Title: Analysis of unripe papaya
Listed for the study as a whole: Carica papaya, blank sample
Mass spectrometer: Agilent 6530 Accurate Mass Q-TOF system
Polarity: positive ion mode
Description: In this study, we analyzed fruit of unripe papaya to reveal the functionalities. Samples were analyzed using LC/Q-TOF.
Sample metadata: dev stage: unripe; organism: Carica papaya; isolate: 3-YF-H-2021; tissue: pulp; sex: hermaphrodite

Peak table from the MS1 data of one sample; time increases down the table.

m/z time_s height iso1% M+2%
674.484 2295 1.7e3 - -
798.644 2295 1.4e3 57 -
686.557 2295 1.3e3 - -
682.628 2295 3.5e3 - -
846.687 2296 2.9e3 35 -
817.643 2296 1.3e3 - -
513.386 2296 1.9e3 - -
683.630 2297 1.7e3 - -
565.561 2297 2.0e3 - -
130.158 2297 1.9e3 - -
628.372 2298 2.4e3 - -
513.887 2298 1.2e3 38 -
798.636 2298 1.6e3 - -
781.596 2298 1.3e3 - -
631.189 2299 1.5e3 - -
130.050 2299 1.6e3 - -
605.445 2299 1.2e3 - -
428.377 2299 1.4e3 - -
629.378 2299 1.3e3 - -
671.563 2300 1.3e3 - -
712.603 2300 2.0e3 - -
163.131 2300 2.5e3 - -
516.424 2300 1.3e3 - -
685.578 2300 1.2e3 - -
590.436 2301 1.3e3 - -
312.359 2301 1.3e3 - -
572.426 2301 1.5e3 42 -
781.598 2301 1.5e3 - -
882.639 2301 1.3e3 - -
433.325 2302 1.3e3 - -
491.375 2302 1.6e3 50 -
600.500 2303 1.5e3 - -
670.552 2303 2.8e3 52 -
684.577 2303 2.4e3 - -
364.254 2304 1.9e3 - -
447.344 2304 1.5e3 - -
172.096 2304 2.0e3 - -
740.628 2304 1.5e3 - -
491.375 2306 1.5e3 - -
685.571 2306 1.4e3 - -
656.543 2306 1.2e3 - -
713.595 2306 1.2e3 - -
600.504 2306 1.5e3 - -
572.430 2307 1.4e3 - -
489.395 2307 1.4e3 - -
670.553 2308 3.2e3 - -
163.130 2308 2.6e3 - -
670.465 2308 1.9e3 - -
663.462 2308 1.7e3 - -
469.361 2308 1.4e3 52 -
130.051 2309 1.2e3 - -
671.554 2309 1.5e3 - -
516.421 2309 1.4e3 - -
781.596 2311 1.4e3 - -
279.157 2312 2.6e3 - -
447.345 2312 2.4e3 - -
663.456 2312 2.0e3 - -
760.213 2312 1.6e3 - -
511.416 2312 1.5e3 - -
816.641 2312 1.4e3 - -
670.555 2313 3.3e3 - -
572.425 2313 2.1e3 - -
343.279 2313 1.8e3 - -
685.572 2313 1.7e3 37 -
671.550 2313 1.6e3 - -
590.446 2313 1.3e3 - -
336.321 2315 1.6e3 - -
712.596 2316 1.8e3 - -
590.436 2316 1.5e3 - -
172.099 2317 1.6e3 - -
433.329 2318 1.2e3 - -
312.358 2319 1.2e3 - -
112.086 2320 1.8e3 - -
781.590 2320 1.3e3 - -
565.561 2321 1.5e3 - -
680.446 2321 1.3e3 - -
760.574 2321 1.5e3 - -
779.508 2322 2.0e3 - -
572.424 2322 1.9e3 41 -
750.511 2322 1.5e3 - -
737.499 2323 1.7e3 35 -
640.582 2323 3.4e3 - -
172.096 2323 1.9e3 - -
489.393 2323 1.4e3 - -
363.256 2323 1.3e3 - -
708.473 2324 2.7e3 - -
284.303 2324 1.4e3 - -
641.585 2324 1.7e3 - -
749.503 2324 1.7e3 - -
712.595 2324 1.6e3 - -
590.435 2324 1.3e3 - -
494.562 2325 1.9e3 44 -
172.098 2325 2.0e3 - -
452.322 2325 1.4e3 - -
709.472 2326 1.3e3 - -
550.624 2327 1.5e3 - -
696.632 2327 1.3e3 - -
781.579 2328 1.4e3 - -
688.498 2328 3.9e3 - -
709.449 2328 1.3e3 - -
572.434 2329 1.5e3 - -
663.460 2329 1.8e3 - -
671.558 2329 1.5e3 - -
312.360 2329 1.4e3 - -
760.214 2330 1.6e3 - -
244.187 2330 1.3e3 - -
759.217 2330 1.9e3 - -
671.550 2330 1.3e3 - -
663.452 2331 1.8e3 - -
689.503 2331 1.5e3 - -
684.195 2331 1.5e3 - -
452.319 2331 1.3e3 - -
744.583 2331 1.2e3 - -
616.456 2332 1.3e3 - -
590.435 2332 1.3e3 - -
516.422 2332 1.2e3 - -
230.245 2333 1.5e3 - -
685.570 2334 1.4e3 - -
700.563 2336 1.2e3 - -
610.570 2336 1.3e3 62 -
244.187 2336 1.2e3 - -
279.161 2337 1.9e3 - -
59.059 2337 1.4e3 - -
155.151 2338 1.3e3 - -
207.158 2339 1.3e3 - -
171.147 2339 2.8e3 - -
312.358 2341 1.4e3 - -
230.247 2341 1.3e3 - -
572.431 2341 1.3e3 - -
758.216 2341 2.2e3 - -
656.532 2341 1.2e3 - -
664.459 2342 1.2e3 - -
760.576 2342 1.3e3 - -
628.373 2343 2.6e3 51 -
727.617 2343 1.2e3 - -
452.323 2343 1.3e3 - -
279.157 2345 2.6e3 - -
516.422 2345 1.5e3 36 -
312.360 2346 1.4e3 - -
685.563 2347 1.3e3 - -
666.631 2348 1.5e3 - -
664.458 2348 1.3e3 - -
568.470 2349 1.3e3 48 -
502.406 2350 1.4e3 - -
172.096 2350 2.2e3 - -
698.588 2350 1.7e3 - -
130.050 2350 1.5e3 - -
122.095 2352 1.6e3 - -
312.361 2352 1.2e3 - -
452.318 2352 1.4e3 - -
684.564 2352 2.7e3 - -
420.316 2353 2.9e3 - -
312.358 2354 1.3e3 - -
226.179 2354 1.6e3 - -
663.455 2355 2.7e3 - -
666.627 2356 1.3e3 - -
524.450 2357 1.3e3 - -
844.671 2358 1.4e3 - -
670.559 2358 1.3e3 - -
279.157 2358 2.1e3 - -
480.422 2358 1.5e3 - -
155.152 2358 1.4e3 - -
226.180 2358 1.3e3 - -
445.401 2358 1.5e3 - -
130.049 2359 1.5e3 - -
114.090 2359 1.3e3 - -
670.555 2360 1.5e3 - -
760.216 2360 1.4e3 - -
436.395 2360 2.3e3 - -
130.049 2360 1.6e3 - -
420.319 2361 2.6e3 - -
185.117 2361 1.6e3 - -
730.501 2361 1.5e3 - -
377.266 2361 3.8e3 - -
449.340 2361 1.5e3 - -
279.159 2362 1.6e3 - -
392.368 2363 2.2e3 - -
547.398 2365 1.6e3 - -
698.579 2365 1.4e3 56 -
528.414 2365 1.4e3 - -
760.577 2366 1.6e3 - -
447.347 2366 1.5e3 - -
465.329 2367 1.4e3 - -
447.342 2367 1.8e3 - -
663.457 2368 2.0e3 - -
230.247 2368 1.4e3 - -
447.347 2369 1.5e3 - -
392.363 2370 1.3e3 - -
670.549 2371 1.4e3 - -
315.251 2371 2.2e3 30 -
685.556 2371 1.4e3 - -
428.544 2371 1.2e3 - -
139.110 2372 1.7e3 - -
452.320 2372 1.4e3 - -
446.407 2373 2.1e3 - -
447.346 2373 1.5e3 - -
532.410 2373 1.8e3 - -
465.332 2374 1.9e3 - -
449.354 2374 2.5e3 - -
472.430 2374 1.6e3 - -
230.245 2374 1.6e3 - -
589.456 2375 1.4e3 59 -
433.328 2375 1.4e3 - -
172.096 2375 1.8e3 - -
704.516 2375 1.2e3 - -
991.821 2376 1.9e3 - -
698.585 2377 1.9e3 - -
663.459 2377 1.6e3 - -
684.560 2377 2.9e3 - -
340.390 2378 2.8e3 - -
244.188 2378 1.3e3 - -
155.153 2379 1.3e3 - -
712.598 2379 1.8e3 - -
628.375 2379 2.3e3 - -
740.631 2379 2.1e3 - -
172.098 2379 1.9e3 - -
712.496 2379 1.6e3 - -
992.823 2379 1.6e3 - -
727.609 2379 1.3e3 - -
686.558 2379 1.2e3 - -
312.360 2379 1.5e3 - -
714.583 2380 1.2e3 51 -
228.194 2380 2.3e3 - -
672.488 2380 1.3e3 - -
685.562 2380 1.6e3 - -
711.493 2380 2.8e3 - -
226.178 2382 1.6e3 - -
172.096 2383 2.0e3 - -
427.530 2383 1.3e3 - -
488.391 2384 2.7e3 - -
712.598 2384 1.9e3 - -
155.151 2384 1.2e3 - -
600.459 2386 1.7e3 - -
226.179 2386 1.3e3 - -
606.279 2386 1.2e3 - -
670.548 2387 1.5e3 - -
608.290 2387 3.2e3 - -
663.468 2387 1.4e3 - -
458.414 2388 1.4e3 - -
685.560 2388 1.4e3 - -
628.381 2389 1.8e3 - -
452.318 2389 1.4e3 - -
388.341 2392 1.3e3 - -
760.569 2392 1.3e3 - -
452.328 2392 1.2e3 - -
714.580 2392 1.2e3 - -
130.049 2393 1.2e3 - -
239.126 2393 2.4e3 - -
628.368 2393 1.5e3 - -
760.576 2394 1.6e3 - -
312.358 2395 1.5e3 - -
704.514 2395 1.4e3 - -
436.339 2395 1.3e3 - -
150.025 2397 3.6e3 - -
394.291 2397 2.2e3 - -
413.263 2398 2.3e3 30 -
436.340 2398 1.8e3 - -
312.350 2399 1.3e3 - -
57.070 2399 1.2e3 - -
71.085 2399 3.1e3 - -
422.323 2399 2.6e3 - -
121.029 2399 1.3e3 - -
280.161 2400 2.3e3 - -
436.343 2400 1.5e3 - -
429.237 2400 3.6e3 - -
155.151 2401 1.6e3 - -
450.344 2401 2.2e3 - -
230.244 2403 1.3e3 - -
485.426 2405 1.3e3 - -
428.377 2406 2.8e3 - -
688.194 2407 3.5e3 - -
230.247 2407 1.3e3 - -
685.565 2408 1.3e3 - -
663.459 2408 1.3e3 - -
244.189 2408 1.2e3 - -
425.363 2408 1.5e3 - -
518.427 2409 2.4e3 - -
355.281 2410 1.6e3 29 -
530.436 2411 1.5e3 - -
689.194 2411 1.5e3 - -
712.599 2413 1.7e3 - -
663.452 2413 1.3e3 - -
684.566 2414 2.3e3 - -
488.390 2414 2.8e3 - -
714.586 2414 1.5e3 - -
537.352 2414 1.3e3 - -
663.461 2414 1.3e3 - -
760.215 2417 1.2e3 - -
518.433 2417 1.5e3 - -
628.372 2419 2.0e3 - -
226.178 2419 1.4e3 - -
485.425 2419 1.5e3 35 -
405.298 2420 1.3e3 - -
428.377 2421 1.8e3 - -
686.560 2422 1.2e3 - -
613.178 2422 3.1e3 - -
112.084 2423 1.7e3 - -
115.085 2424 2.9e3 - -
705.206 2424 1.3e3 - -
228.194 2424 2.0e3 - -
393.288 2424 2.0e3 - -
703.209 2425 3.4e3 - -
614.177 2425 1.5e3 - -
155.147 2425 1.3e3 - -
704.208 2425 2.4e3 - -
572.463 2427 1.2e3 - -
172.096 2427 1.6e3 - -
391.435 2427 1.5e3 - -
634.534 2428 3.0e3 - -
398.230 2428 2.3e3 - -
639.134 2429 1.2e3 - -
405.298 2429 1.8e3 - -
635.533 2430 1.3e3 - -
760.214 2430 1.5e3 - -
670.554 2431 1.3e3 42 -
155.147 2432 1.4e3 - -
581.379 2432 1.9e3 - -
740.630 2432 1.5e3 - -
714.581 2433 2.1e3 - -
425.361 2433 1.3e3 - -
228.194 2434 1.8e3 - -
740.630 2434 1.4e3 - -
393.287 2435 1.4e3 - -
230.245 2435 1.2e3 - -
172.097 2437 1.5e3 - -
672.510 2437 2.0e3 - -
673.495 2438 1.2e3 - -
712.599 2438 1.6e3 - -
485.426 2439 1.5e3 - -
447.344 2440 1.3e3 - -
312.359 2440 1.3e3 - -
628.372 2440 2.3e3 - -
760.570 2440 1.5e3 - -
226.179 2440 1.4e3 - -
663.457 2441 1.3e3 64 -
114.090 2441 1.2e3 - -
713.549 2441 1.3e3 - -
684.574 2443 1.4e3 - -
340.390 2444 2.3e3 - -
713.521 2444 1.4e3 - -
172.096 2444 1.4e3 - -
759.215 2444 1.3e3 - -
130.049 2445 1.3e3 - -
624.462 2445 1.3e3 71 -
244.189 2445 1.2e3 - -
698.583 2445 1.6e3 - -
312.357 2447 1.3e3 - -
449.330 2448 2.4e3 - -
155.150 2448 1.3e3 - -
428.375 2449 1.2e3 - -
425.364 2450 1.3e3 - -
537.534 2451 1.3e3 - -
230.248 2451 1.2e3 - -
449.334 2452 1.7e3 - -
516.416 2452 1.6e3 - -
340.385 2452 1.9e3 - -
427.309 2452 1.2e3 - -
130.158 2453 2.1e3 - -
425.359 2455 1.4e3 - -
340.381 2456 2.2e3 - -
228.194 2457 2.1e3 - -
444.391 2457 1.6e3 - -
230.245 2457 1.3e3 - -
624.792 2457 1.2e3 - -
610.169 2458 1.3e3 - -
124.085 2458 1.8e3 - -
122.095 2458 1.7e3 - -
340.376 2458 1.8e3 - -
714.583 2458 1.3e3 - -
684.566 2459 1.4e3 - -
112.086 2460 2.3e3 - -
59.060 2461 2.5e3 - -
427.367 2461 2.3e3 - -
485.429 2461 1.6e3 - -
698.582 2461 1.2e3 - -
130.157 2462 1.5e3 - -
516.422 2462 1.3e3 - -
610.177 2462 1.3e3 - -
537.530 2462 1.9e3 - -
172.095 2462 1.6e3 - -
485.425 2463 1.5e3 - -
522.595 2464 1.3e3 - -
575.509 2465 1.4e3 - -
230.245 2467 1.6e3 - -
175.107 2467 1.3e3 - -
155.140 2467 1.2e3 - -
545.456 2467 2.0e3 - -
444.389 2468 1.4e3 - -
698.583 2468 1.4e3 - -
488.390 2468 1.5e3 - -
714.583 2469 1.3e3 - -
615.453 2470 1.4e3 - -
668.611 2470 1.5e3 55 -
175.104 2470 1.2e3 - -
155.135 2471 1.7e3 - -
684.565 2471 1.4e3 - -
575.511 2471 1.3e3 - -
558.467 2471 1.4e3 - -
704.515 2472 3.1e3 - -
239.129 2472 2.5e3 - -
